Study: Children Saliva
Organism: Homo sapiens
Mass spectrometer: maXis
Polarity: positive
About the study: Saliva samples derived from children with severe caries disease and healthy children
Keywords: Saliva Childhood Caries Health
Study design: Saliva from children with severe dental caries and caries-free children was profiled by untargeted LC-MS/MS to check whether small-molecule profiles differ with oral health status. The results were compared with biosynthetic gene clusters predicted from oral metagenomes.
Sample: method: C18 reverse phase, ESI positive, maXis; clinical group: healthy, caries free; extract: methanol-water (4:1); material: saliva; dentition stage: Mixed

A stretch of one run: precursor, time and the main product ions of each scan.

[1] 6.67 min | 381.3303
peak_mz:
381.3290 363.3290 179.0432 91.0382 361.2354 343.1707 196.9872 213.0265 255.1668 309.2293 329.0150 275.1871 310.1583 113.9861 343.2152 321.2558 176.9542 365.2963
norm. int.:
1.000 0.114 0.071 0.070 0.070 0.069 0.067 0.066 0.061 0.060 0.058 0.052 0.046 0.042 0.038 0.035 0.033 0.032

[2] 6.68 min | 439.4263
peak_mz:
439.4281 437.2453 361.2349 231.0507 403.2346 199.0426 237.0091 307.2370 151.0175 437.4414 437.2841 321.2210 309.2071 169.9634 255.1134 301.9621 183.0616 407.8176 179.0690 399.0006 362.2506 245.1251
norm. int.:
1.000 0.291 0.245 0.202 0.200 0.193 0.191 0.189 0.183 0.181 0.170 0.168 0.164 0.160 0.156 0.156 0.154 0.148 0.139 0.139 0.137 0.123

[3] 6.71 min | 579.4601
peak_mz:
321.2400 319.2248 322.2431 320.2307 282.2133 281.2041 576.4222 541.4114 370.3313 414.3007 184.0739 277.2099 241.0066 224.9848 329.2011 360.2473 173.0374 235.1339 323.1995 234.1553 303.1198 561.8489
norm. int.:
1.000 0.287 0.152 0.138 0.119 0.099 0.093 0.088 0.087 0.070 0.069 0.069 0.067 0.061 0.061 0.060 0.055 0.054 0.054 0.052 0.051 0.051

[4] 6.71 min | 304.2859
peak_mz:
159.1250 286.2771 264.2014 287.2255 208.8640 195.1009 161.1373 259.2449 281.1755 288.2425 264.8658 264.2270 165.8516
norm. int.:
1.000 0.961 0.951 0.863 0.853 0.765 0.745 0.667 0.608 0.520 0.392 0.382 0.118

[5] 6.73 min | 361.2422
peak_mz:
359.2550 103.0207 102.9829 195.0330 278.1667 289.1832 79.0524 129.0390 173.0265 209.0527 131.0334 123.1168 175.0405 193.0511 113.1346 343.2638 207.0973 157.0363 356.1819 281.2093 286.9060
norm. int.:
1.000 0.860 0.674 0.667 0.620 0.607 0.600 0.587 0.547 0.527 0.520 0.493 0.487 0.487 0.467 0.407 0.373 0.353 0.347 0.307 0.133

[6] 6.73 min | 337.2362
peak_mz:
337.2315 99.1179 135.0094 274.2579 263.2688 260.8765 309.8976 135.1784 335.2927 133.9251 279.1790
norm. int.:
1.000 0.275 0.196 0.150 0.142 0.138 0.122 0.114 0.110 0.062 0.044

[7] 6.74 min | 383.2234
peak_mz:
383.2253 381.3246 343.1930 255.1633 283.1650 312.1933 332.2243 239.1605 347.2834 381.1977 361.2484 311.2928 337.2429 188.9989 155.0336 380.0813 207.1378 235.0067 363.2935 231.9582 301.1902 187.0286
norm. int.:
1.000 0.469 0.323 0.296 0.269 0.269 0.261 0.259 0.240 0.237 0.227 0.224 0.221 0.171 0.157 0.147 0.141 0.136 0.133 0.117 0.109 0.083

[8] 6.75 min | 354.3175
peak_mz:
354.3193 331.3033 263.2313 218.2005 313.3053 123.1132 249.0825 258.0942 132.0881 95.0744 182.0242 277.1392 175.1511 299.2961 295.2763 283.1248 77.0056 278.2834 215.1879 352.2682 315.1852 319.3540
norm. int.:
1.000 0.466 0.404 0.332 0.286 0.261 0.234 0.229 0.224 0.216 0.216 0.194 0.186 0.172 0.170 0.162 0.156 0.156 0.137 0.137 0.121 0.119

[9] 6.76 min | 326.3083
peak_mz:
142.0912 308.2612 147.1212 283.2573 95.0884 83.0819 267.1934 169.1203 210.2228 292.3078 273.1834 326.3035 238.2167 151.1508 266.2718 292.2624 113.0933 210.1853 95.0722 285.3087 291.2716 200.9478
norm. int.:
1.000 0.992 0.944 0.887 0.815 0.710 0.702 0.694 0.694 0.677 0.645 0.629 0.613 0.589 0.565 0.565 0.541 0.484 0.468 0.290 0.161 0.105

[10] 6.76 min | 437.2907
peak_mz:
435.3101 199.0408 416.1988 387.9459 418.2687 200.0355 150.9636 286.0555 329.3085 411.7995 419.2839 120.9961 308.1861 435.3882 233.0902 173.0141 202.0859 412.1862 248.2083 190.9595 343.1977 355.2803
norm. int.:
1.000 0.939 0.908 0.785 0.769 0.746 0.692 0.654 0.654 0.554 0.546 0.539 0.515 0.515 0.508 0.477 0.461 0.438 0.423 0.408 0.400 0.377

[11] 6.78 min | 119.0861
peak_mz:
119.0845 91.0502
norm. int.:
1.000 0.114

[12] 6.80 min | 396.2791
peak_mz:
175.0410 361.2420 104.0233 154.0268 106.9971 95.0877 193.0540 163.1137 234.0776 195.0368 362.2554 194.0553 377.2797 377.2233 224.1130 357.2068 368.9558 372.0624 379.2504
norm. int.:
1.000 0.406 0.101 0.089 0.088 0.082 0.078 0.077 0.071 0.064 0.063 0.060 0.059 0.058 0.057 0.054 0.052 0.048 0.045

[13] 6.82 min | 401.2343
peak_mz:
401.2297 399.2139 399.3387 311.2994 329.1927 399.3102 257.2490 361.2333 97.0615 364.2453 185.1888 175.0311 263.1923 354.2093 372.1706 341.2166 381.3002 313.1801 345.2128 329.1629 367.0396 383.8582
norm. int.:
1.000 0.400 0.091 0.072 0.069 0.065 0.063 0.059 0.058 0.057 0.052 0.052 0.051 0.051 0.051 0.045 0.044 0.040 0.040 0.040 0.040 0.039

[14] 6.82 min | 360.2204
peak_mz:
192.0311 174.0187 103.0186 127.1504 175.0401 85.0999 191.1388 193.0348 131.0722 80.9472 99.1125 147.1145 113.1295 225.1780 325.2201 302.2426 173.0464 154.1328 126.0546 205.1427 325.1488 174.0442
norm. int.:
1.000 0.883 0.689 0.418 0.415 0.369 0.348 0.317 0.308 0.295 0.283 0.280 0.265 0.265 0.249 0.246 0.240 0.237 0.228 0.215 0.212 0.209

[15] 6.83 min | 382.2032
peak_mz:
382.2003 380.2894 175.0392 138.0579 97.1019 101.0685 133.0854 302.2435 299.1836 280.2554 345.2120 195.0493 335.2989 141.9620 343.2726 193.0437 327.2676 349.3158 360.3498 362.2368
norm. int.:
1.000 0.361 0.334 0.288 0.232 0.221 0.218 0.213 0.178 0.172 0.170 0.154 0.154 0.135 0.135 0.132 0.132 0.129 0.121 0.113

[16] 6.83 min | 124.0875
peak_mz:
124.0892 107.0617
norm. int.:
1.000 0.212

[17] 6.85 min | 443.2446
peak_mz:
443.2438 385.2047 184.2117 441.3074 111.1126 303.1885 98.9876 348.8911 387.1791 287.1400 323.0692 252.9940 379.2218 377.2539 124.9871 175.0231 397.2500 380.2017 437.3916
norm. int.:
1.000 0.164 0.104 0.092 0.064 0.063 0.061 0.059 0.056 0.053 0.051 0.050 0.050 0.045 0.040 0.037 0.037 0.031 0.018

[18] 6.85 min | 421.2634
peak_mz:
361.2370 175.0405 145.0318 217.0482 363.2158 203.0666 199.0465 151.0701 405.2931 108.0535 193.0570 112.0823 146.0257 226.1672 103.0180 403.2433 388.3199 177.0235 196.0419 235.0627 360.2041 402.2861
norm. int.:
1.000 0.806 0.692 0.365 0.305 0.288 0.282 0.259 0.251 0.248 0.239 0.234 0.231 0.231 0.222 0.211 0.208 0.205 0.197 0.191 0.191 0.191

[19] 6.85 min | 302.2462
peak_mz:
302.2437 115.0355 111.1187 283.2242 236.2437
norm. int.:
1.000 0.450 0.157 0.141 0.133

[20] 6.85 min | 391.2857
peak_mz:
120.9943 391.2820 102.9823 115.0596 139.0066 283.1474 209.0470 191.0394 373.2899 119.0143 123.0142 202.8819 83.1097 274.9031 289.1850 133.0686 373.2480 210.2289 354.2850 307.1932 111.1214 238.2522
norm. int.:
1.000 0.473 0.399 0.385 0.370 0.363 0.300 0.246 0.236 0.229 0.225 0.210 0.193 0.184 0.177 0.172 0.172 0.160 0.150 0.148 0.146 0.143

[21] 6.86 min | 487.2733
peak_mz:
487.2695 179.1048 110.0767 485.2486 485.1275 435.2591 453.3388 253.2545 219.2028 415.3379 252.0896 360.2457 179.1297 481.1255 431.1928 189.0954 410.2475 171.1025 308.1161 401.2275 275.3321 469.3356
norm. int.:
1.000 0.500 0.129 0.111 0.104 0.103 0.101 0.098 0.094 0.093 0.092 0.089 0.086 0.080 0.077 0.075 0.073 0.069 0.064 0.064 0.062 0.062

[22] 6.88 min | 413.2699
peak_mz:
413.2661 386.2490 330.2037 173.0616 181.1889 211.0778 264.2740 156.9779 355.2258 151.0976 245.0553 377.3205 215.1011 300.9856 351.1572 411.2513 411.1649 333.2878 315.1791 174.0626 397.3117 371.2892
norm. int.:
1.000 0.186 0.135 0.134 0.120 0.110 0.103 0.101 0.090 0.087 0.060 0.058 0.056 0.051 0.050 0.050 0.048 0.046 0.042 0.041 0.040 0.037

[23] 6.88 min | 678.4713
peak_mz:
399.2229 400.2260 379.2905 379.2665 353.1950 383.2204 205.0410 420.2618 487.0993 590.3493 421.2057 386.1820 598.3163 256.1277 293.1307 377.0833 218.9730 268.8577 385.2168 184.0695 461.9185 302.2432
norm. int.:
1.000 0.606 0.547 0.437 0.413 0.394 0.331 0.327 0.315 0.299 0.280 0.272 0.268 0.264 0.264 0.264 0.260 0.260 0.260 0.252 0.252 0.232

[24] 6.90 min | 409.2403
peak_mz:
312.1731 184.0755 344.1719 130.9821 264.2697 327.1668 152.0452 216.0330 303.1746 239.0721 120.0528 175.1129 372.9431 155.0372 99.1146 170.0284 369.1717 158.9721 407.2661 169.0309 286.1503 322.1518
norm. int.:
1.000 0.541 0.376 0.348 0.345 0.328 0.314 0.307 0.303 0.293 0.286 0.286 0.276 0.262 0.259 0.259 0.252 0.245 0.234 0.231 0.207 0.207

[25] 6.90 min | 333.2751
peak_mz:
333.2772 271.2350 133.0892 271.1506 147.0121 173.0078 149.0269 241.2163 248.0816 254.8644 331.2675 291.2363 162.9049 331.2199 297.2369 221.1516 293.1365 330.9379
norm. int.:
1.000 0.067 0.062 0.053 0.053 0.052 0.050 0.048 0.043 0.043 0.037 0.035 0.031 0.030 0.027 0.026 0.021 0.020

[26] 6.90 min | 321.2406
peak_mz:
281.2081 321.2399 139.0782 319.2346 279.1883 113.0583 139.1078 282.2159 128.0437 303.2137 268.9006 319.3046 172.0892 281.2679 281.1801
norm. int.:
1.000 0.729 0.116 0.116 0.101 0.100 0.097 0.091 0.080 0.071 0.066 0.065 0.059 0.056 0.053

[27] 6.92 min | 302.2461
peak_mz:
302.2448 283.2555 177.8150 176.8266 153.1340 135.1166 264.2358 282.2464 285.2185 245.1395 133.0628 265.2485
norm. int.:
1.000 0.174 0.132 0.129 0.118 0.114 0.100 0.098 0.091 0.086 0.085 0.072

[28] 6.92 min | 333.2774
peak_mz:
149.0275 333.2749 77.0058 317.2452 219.2236 305.2133 241.1910 165.8731 240.2723 167.0386 331.2256 211.2186 297.2382 129.0531 207.0324 256.2441
norm. int.:
1.000 0.983 0.198 0.099 0.096 0.073 0.066 0.064 0.059 0.055 0.055 0.054 0.049 0.047 0.042 0.041

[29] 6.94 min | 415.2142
peak_mz:
415.2122 357.2068 175.0397 313.1843 157.0364 198.9113 245.0383 312.1714 145.0966 243.1769 353.2424 120.9989 355.2182 216.0397 184.0699 368.2758 169.1644 249.1169 257.2137 381.2464 264.2718 341.1866
norm. int.:
1.000 0.079 0.056 0.044 0.043 0.034 0.032 0.031 0.029 0.028 0.027 0.026 0.026 0.026 0.025 0.025 0.025 0.025 0.024 0.021 0.020 0.018

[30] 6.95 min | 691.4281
peak_mz:
357.2040 415.2136 363.0780 358.2132 359.2038 358.1849 460.7115 172.1168 475.2330 291.2076 401.2475 434.3438 579.5404 147.1215 377.2686 383.2219 360.2061 570.3129 180.9687 335.2209 361.1331 355.2271
norm. int.:
1.000 0.181 0.125 0.123 0.106 0.103 0.102 0.101 0.099 0.091 0.083 0.082 0.082 0.081 0.077 0.077 0.073 0.071 0.067 0.067 0.065 0.064

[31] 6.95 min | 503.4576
peak_mz:
503.4557 430.3643 123.1162 431.3705 229.1513 319.2900 359.3738 336.3262 373.2333 402.3608 488.2185 359.2014 342.2610 447.3770 382.1112 441.4181 141.0896 258.8586 321.3104 195.0977 208.1785 501.2930
norm. int.:
1.000 0.256 0.124 0.073 0.033 0.029 0.028 0.027 0.027 0.027 0.026 0.025 0.024 0.024 0.024 0.024 0.022 0.022 0.022 0.021 0.021 0.021

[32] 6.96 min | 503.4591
peak_mz:
503.4565 430.3637 123.1184 438.2178 415.1884 501.3799 501.8891 166.1703 139.0713 420.1853 364.3276 445.2302 379.1656 397.1797 465.1060 255.0581 293.9571 476.1202 329.2444 360.2047 486.4214 362.3000
norm. int.:
1.000 0.149 0.074 0.041 0.035 0.032 0.031 0.030 0.030 0.029 0.027 0.026 0.025 0.024 0.023 0.023 0.022 0.020 0.020 0.019 0.019 0.018

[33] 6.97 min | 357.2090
peak_mz:
357.2088 355.2857 123.0841 314.2863 332.2199 107.0554 263.2277 209.2006 324.2162 339.2991 339.9471 274.8568 281.2242 279.1522 332.3049 259.2083 95.0828
norm. int.:
1.000 0.568 0.276 0.276 0.270 0.256 0.256 0.231 0.189 0.189 0.178 0.161 0.159 0.128 0.092 0.081 0.031

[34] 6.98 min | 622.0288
peak_mz:
622.0324 290.9314 523.4661 411.9807 386.1729 235.0136 248.9811 558.0176 385.3704 391.9729 519.2602 289.2130 212.9152 311.9992 334.9625 349.9607 460.2304 395.9648 584.4798 253.1430 290.0063 370.7116
norm. int.:
1.000 0.120 0.087 0.085 0.083 0.082 0.078 0.078 0.076 0.074 0.070 0.068 0.068 0.068 0.067 0.067 0.065 0.063 0.063 0.061 0.061 0.060

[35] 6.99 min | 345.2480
peak_mz:
120.9957 102.9842 169.1926 113.1283 174.9976 114.1392 163.0699 175.1454 343.2401 289.1845 309.2772
norm. int.:
1.000 0.348 0.262 0.210 0.194 0.157 0.127 0.123 0.116 0.103 0.098

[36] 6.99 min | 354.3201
peak_mz:
354.3155 331.3046 332.3000 335.2897 337.3151 163.1132 205.1525 313.2202 101.0397 352.2652 181.0778 195.2132 169.1365 203.1114 313.2824 349.2983 139.1386 255.1540 337.0969 148.0810 169.1058 299.2708
norm. int.:
1.000 0.784 0.326 0.324 0.225 0.220 0.218 0.211 0.207 0.192 0.176 0.176 0.165 0.165 0.163 0.163 0.159 0.150 0.143 0.126 0.121 0.117

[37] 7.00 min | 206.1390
peak_mz:
206.1403 148.9754 83.0477 195.0622
norm. int.:
1.000 0.226 0.223 0.167

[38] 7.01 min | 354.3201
peak_mz:
331.3043 332.3008 103.0743 141.1077 239.1399 167.1374 251.2679 349.3030 137.1212 195.1424 193.1620 145.0458 131.0930 293.1316 335.1956 127.0946 193.0841 337.8926 228.1250 279.1845 99.0615 336.7449
norm. int.:
1.000 0.879 0.688 0.584 0.561 0.526 0.526 0.520 0.503 0.480 0.399 0.387 0.370 0.358 0.341 0.329 0.306 0.266 0.225 0.202 0.139 0.121

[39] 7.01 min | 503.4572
peak_mz:
503.4562 430.3644 244.1162 307.2676 487.4121 109.0343 501.4350 355.2550 384.3739 501.3113 329.2429 501.4727 362.3112 246.8604 263.0344 501.3407 423.3492 410.7046 457.2187 239.1406 451.3118 257.1936
norm. int.:
1.000 0.329 0.090 0.081 0.078 0.076 0.076 0.074 0.073 0.073 0.071 0.067 0.064 0.063 0.060 0.060 0.057 0.055 0.055 0.054 0.054 0.053

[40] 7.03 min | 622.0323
peak_mz:
622.0254 369.2407 313.1783 370.2439 540.0143 351.9528 177.0943 367.2617 347.2584 368.2750 89.0613 413.9735 253.3144 248.9140 583.2829 499.1478 207.0978 260.1677 476.0020 410.2848 541.0151 179.0297
norm. int.:
1.000 0.537 0.396 0.336 0.117 0.109 0.094 0.086 0.082 0.079 0.078 0.076 0.075 0.071 0.066 0.065 0.063 0.058 0.058 0.057 0.054 0.052

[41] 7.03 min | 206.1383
peak_mz:
206.1386 108.0660 177.1101 181.9853 101.9366
norm. int.:
1.000 0.202 0.171 0.170 0.138

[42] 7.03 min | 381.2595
peak_mz:
363.3306 360.2521 187.0687 325.1769 339.9304 214.0934 350.2784 343.2219 243.1333 339.8412 270.3146 365.3334 320.2115 379.2312 342.8243 359.2356 361.2852 321.2452 188.1210 358.2487 364.7900 335.2402
norm. int.:
1.000 0.840 0.782 0.697 0.655 0.630 0.630 0.597 0.546 0.546 0.529 0.513 0.454 0.395 0.378 0.378 0.353 0.328 0.235 0.227 0.143 0.092

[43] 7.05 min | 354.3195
peak_mz:
354.3192 331.3039 313.2866 145.0481 332.3004 117.0709 203.1479 121.0658 113.0763 299.2663 337.1820 200.0220 255.1595 185.0072 148.0902 296.2031 335.2894 135.1146 172.9878 196.0997 240.0266 296.2838
norm. int.:
1.000 0.923 0.441 0.434 0.298 0.285 0.277 0.239 0.234 0.223 0.218 0.213 0.213 0.210 0.199 0.199 0.197 0.194 0.189 0.178 0.178 0.178

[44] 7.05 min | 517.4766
peak_mz:
517.4718 515.4570 444.3800 442.3741 273.0476 179.1439 482.3865 438.3714 277.2837 431.0968 443.3777 490.1497 439.3752 202.9889 445.3966 125.0825 242.8879 446.4000 121.9990 271.1990 185.1112 80.9479
norm. int.:
1.000 0.441 0.221 0.115 0.108 0.089 0.085 0.082 0.076 0.076 0.076 0.076 0.074 0.073 0.073 0.069 0.066 0.066 0.064 0.064 0.063 0.062

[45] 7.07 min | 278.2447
peak_mz:
278.2444 147.1139 261.2201 205.0928 225.8835
norm. int.:
1.000 0.098 0.081 0.075 0.066

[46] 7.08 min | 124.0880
peak_mz:
124.0865 106.0057
norm. int.:
1.000 0.210

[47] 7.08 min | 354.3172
peak_mz:
354.3186 331.3036 332.3130 312.1656 170.0062 292.9198 135.0820 155.1020 263.2318 85.0481 167.1204 131.0831 336.3055 338.3339 147.0815 314.2979 245.2229 339.2827 168.0619 352.1613 311.1489 96.9066
norm. int.:
1.000 0.691 0.362 0.239 0.228 0.228 0.226 0.219 0.208 0.173 0.173 0.158 0.154 0.149 0.143 0.138 0.132 0.116 0.112 0.112 0.107 0.105

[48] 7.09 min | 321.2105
peak_mz:
135.0124 102.9862 120.9968 167.1830 278.2498 85.0989 127.1428 135.0417 262.2263 223.1054 241.2162 99.1131 154.0816 304.2253 107.0698 289.1821 319.2621 153.0246 281.2067 183.1735
norm. int.:
1.000 0.573 0.520 0.170 0.163 0.147 0.135 0.133 0.126 0.122 0.122 0.119 0.119 0.119 0.117 0.117 0.106 0.103 0.094 0.089

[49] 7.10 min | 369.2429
peak_mz:
316.0094 367.2754 123.1162 329.2429 219.1316 228.1230 229.0331 257.0736 350.2672 199.0113 367.2177 311.2818 175.1467 268.0104 354.2213 283.1685 313.1819 355.2820 309.1133
norm. int.:
1.000 0.955 0.900 0.728 0.664 0.627 0.609 0.600 0.591 0.573 0.564 0.518 0.491 0.482 0.482 0.473 0.455 0.400 0.336

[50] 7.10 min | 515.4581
peak_mz:
515.4564 442.3717 444.3804 443.3633 123.1226 100.0420 301.0970 97.1009 167.0917 301.1349 226.9587 275.2660 232.0004 353.2657 456.2619 278.2901 187.1494 318.2391 399.2202 445.3798 399.2875 512.2803
norm. int.:
1.000 0.242 0.145 0.133 0.121 0.090 0.090 0.087 0.087 0.082 0.081 0.081 0.078 0.070 0.070 0.068 0.065 0.065 0.065 0.064 0.059 0.059

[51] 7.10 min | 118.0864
peak_mz:
118.0853 118.1374 118.2770
norm. int.:
1.000 0.163 0.034

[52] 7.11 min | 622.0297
peak_mz:
622.0333 541.0217 619.4111 352.9678 540.0007 383.1374 177.0814 207.1066 267.9429 517.0652 589.4020 229.9224 415.9901 208.0523 145.9057 319.2175 248.9170 280.2660 337.1007 168.0023 336.2400 343.1901
norm. int.:
1.000 0.112 0.101 0.097 0.093 0.090 0.088 0.084 0.084 0.081 0.081 0.080 0.078 0.075 0.074 0.069 0.066 0.066 0.065 0.064 0.061 0.057

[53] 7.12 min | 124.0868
peak_mz:
124.0865 124.0371
norm. int.:
1.000 0.229

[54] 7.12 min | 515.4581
peak_mz:
515.4569 442.3644 444.3796 123.1162 442.2471 204.1544 376.3181 286.0566 513.4234 445.2332 101.0565 443.3637 489.8003 123.0442 386.3015 319.1352 378.3273 163.1440 449.2397 397.2740 479.3076 230.1522
norm. int.:
1.000 0.299 0.147 0.133 0.118 0.105 0.078 0.076 0.076 0.073 0.071 0.071 0.068 0.067 0.067 0.064 0.064 0.064 0.062 0.061 0.061 0.060

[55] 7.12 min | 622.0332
peak_mz:
622.0281 477.9951 475.9883 540.0087 411.2212 290.9229 536.0027 184.9671 353.2593 369.9609 226.9131 349.9559 379.1859 215.0315 619.0552 311.9493 331.9482 457.9843 250.9117 330.0178 177.0866 207.9783
norm. int.:
1.000 0.134 0.130 0.095 0.085 0.084 0.084 0.067 0.066 0.060 0.059 0.059 0.058 0.057 0.054 0.052 0.051 0.051 0.049 0.048 0.047 0.047

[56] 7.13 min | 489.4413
peak_mz:
489.4431 487.3035 435.2243 245.0474 455.2961 99.0806 447.2866 166.0894 398.3394 336.1270 120.9986 487.2588 361.1625 295.1858 407.2218 459.5209 267.1793 367.6577 446.3065 379.1661 433.2667 320.2963
norm. int.:
1.000 0.501 0.191 0.187 0.185 0.173 0.173 0.168 0.163 0.147 0.140 0.130 0.121 0.120 0.120 0.120 0.118 0.116 0.116 0.113 0.113 0.107

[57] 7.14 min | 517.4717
peak_mz:
517.4696 515.4552 444.3768 445.3854 164.0689 442.3615 123.1147 515.3558 478.0114 310.1569 124.1214 331.2849 343.1861 356.2665 216.0383 194.1197 497.3664 443.3684 165.1303 282.1320 424.3536 349.8742
norm. int.:
1.000 0.423 0.201 0.113 0.073 0.069 0.068 0.061 0.058 0.055 0.055 0.051 0.051 0.047 0.047 0.045 0.045 0.043 0.042 0.041 0.039 0.037

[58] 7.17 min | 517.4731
peak_mz:
517.4746 515.4534 444.3813 123.1119 445.3789 443.3676 166.0879 175.1548 442.3640 438.3600 157.0374 237.1821 338.9604 515.5129 415.7724 515.3672 444.4198 501.3344 327.1617 413.2796 311.0615 414.3709
norm. int.:
1.000 0.406 0.184 0.133 0.103 0.063 0.062 0.062 0.062 0.060 0.058 0.047 0.044 0.040 0.039 0.039 0.038 0.038 0.037 0.037 0.036 0.036

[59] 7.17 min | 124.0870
peak_mz:
124.0857 115.9657
norm. int.:
1.000 0.085

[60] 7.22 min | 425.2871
peak_mz:
425.2894 307.1947 389.2740 371.1829 99.1137 299.1759 385.2466 287.0962 219.1733 329.1949 140.0077 406.0518 384.2068 151.0954 121.0002 408.2823 130.9769 196.1053 167.1793 348.2240 422.4528 423.3001
norm. int.:
1.000 0.130 0.101 0.093 0.069 0.062 0.060 0.059 0.059 0.059 0.056 0.056 0.055 0.054 0.052 0.052 0.051 0.050 0.049 0.047 0.047 0.047

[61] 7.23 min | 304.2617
peak_mz:
304.2638 195.1010 119.0806 99.0437 287.2376 107.9720 260.2506 286.2498 283.9789
norm. int.:
1.000 0.056 0.050 0.048 0.047 0.045 0.041 0.035 0.021

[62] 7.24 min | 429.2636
peak_mz:
429.2625 427.3486 427.2343 261.0769 262.0783 381.3499 279.2328 365.2997 427.2913 312.1816 350.2249 226.9500 311.2699 387.0244 335.1272 171.0413 305.1826 367.3178 329.1768 275.1982 281.9995
norm. int.:
1.000 0.050 0.035 0.031 0.029 0.028 0.027 0.025 0.025 0.023 0.020 0.019 0.019 0.018 0.017 0.016 0.016 0.016 0.013 0.013 0.010

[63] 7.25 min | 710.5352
peak_mz:
429.2591 385.2334 430.2639 329.1674 307.2382 431.2652 207.0689 289.1627 425.3759 485.2851 329.1923 407.2407 707.4973 409.2372 442.2950 282.2795 379.2722 668.0151 658.4429 452.1704 373.2440 386.2546
norm. int.:
1.000 0.475 0.354 0.222 0.218 0.218 0.193 0.189 0.152 0.150 0.148 0.146 0.146 0.144 0.144 0.140 0.140 0.140 0.138 0.136 0.134 0.132
